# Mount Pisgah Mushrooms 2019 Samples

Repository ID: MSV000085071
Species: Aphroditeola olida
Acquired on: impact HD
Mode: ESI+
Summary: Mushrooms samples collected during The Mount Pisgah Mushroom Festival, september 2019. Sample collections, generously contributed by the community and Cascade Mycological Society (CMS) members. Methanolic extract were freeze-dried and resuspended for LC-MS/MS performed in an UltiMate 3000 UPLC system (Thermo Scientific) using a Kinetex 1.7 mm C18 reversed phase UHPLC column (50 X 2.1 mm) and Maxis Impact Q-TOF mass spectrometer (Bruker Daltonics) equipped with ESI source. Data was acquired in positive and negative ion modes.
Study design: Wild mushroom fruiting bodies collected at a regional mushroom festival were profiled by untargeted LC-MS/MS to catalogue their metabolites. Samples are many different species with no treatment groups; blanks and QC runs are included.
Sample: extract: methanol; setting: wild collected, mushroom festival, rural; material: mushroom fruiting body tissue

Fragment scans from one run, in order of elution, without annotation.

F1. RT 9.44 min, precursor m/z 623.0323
331.9424 (7), 351.9490 (5), 393.9652 (16), 413.9687 (6), 415.9658 (9), 455.9809 (15), 457.9786 (5), 475.9905 (14), 477.9837 (28), 478.9841 (4), 540.0038 (87), 541.0079 (7), 558.0140 (20), 623.0321 (100)

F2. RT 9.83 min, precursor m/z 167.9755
77.0060 (8), 84.0128 (6), 84.9277 (100), 91.0238 (5), 102.9433 (7), 103.0246 (23), 120.0533 (21), 124.0574 (6), 126.9449 (6), 135.9477 (5), 138.0281 (6), 149.0817 (5)

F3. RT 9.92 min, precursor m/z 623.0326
289.9302 (5), 331.9423 (11), 351.9494 (8), 393.9631 (17), 413.9681 (11), 415.9660 (12), 455.9828 (16), 457.9803 (5), 475.9893 (16), 477.9863 (33), 540.0038 (88), 541.0062 (8), 558.0142 (31), 623.0328 (100)

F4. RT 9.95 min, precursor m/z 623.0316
289.9276 (8), 331.9456 (8), 351.9483 (7), 393.9628 (18), 413.9689 (12), 415.9655 (14), 455.9820 (19), 457.9778 (5), 475.9895 (23), 477.9846 (33), 540.0038 (94), 541.0079 (10), 558.0150 (28), 623.0323 (100)

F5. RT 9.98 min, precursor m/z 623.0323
331.9435 (9), 351.9490 (7), 353.9450 (5), 393.9621 (17), 413.9721 (12), 415.9678 (9), 455.9819 (19), 457.9758 (5), 475.9902 (18), 477.9855 (33), 540.0036 (88), 541.0054 (9), 558.0157 (27), 623.0315 (100)

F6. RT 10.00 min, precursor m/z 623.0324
289.9302 (5), 331.9421 (10), 351.9518 (7), 393.9637 (17), 413.9703 (10), 415.9662 (12), 455.9808 (18), 457.9771 (5), 475.9900 (18), 477.9844 (33), 540.0037 (88), 541.0014 (9), 558.0153 (30), 623.0320 (100)
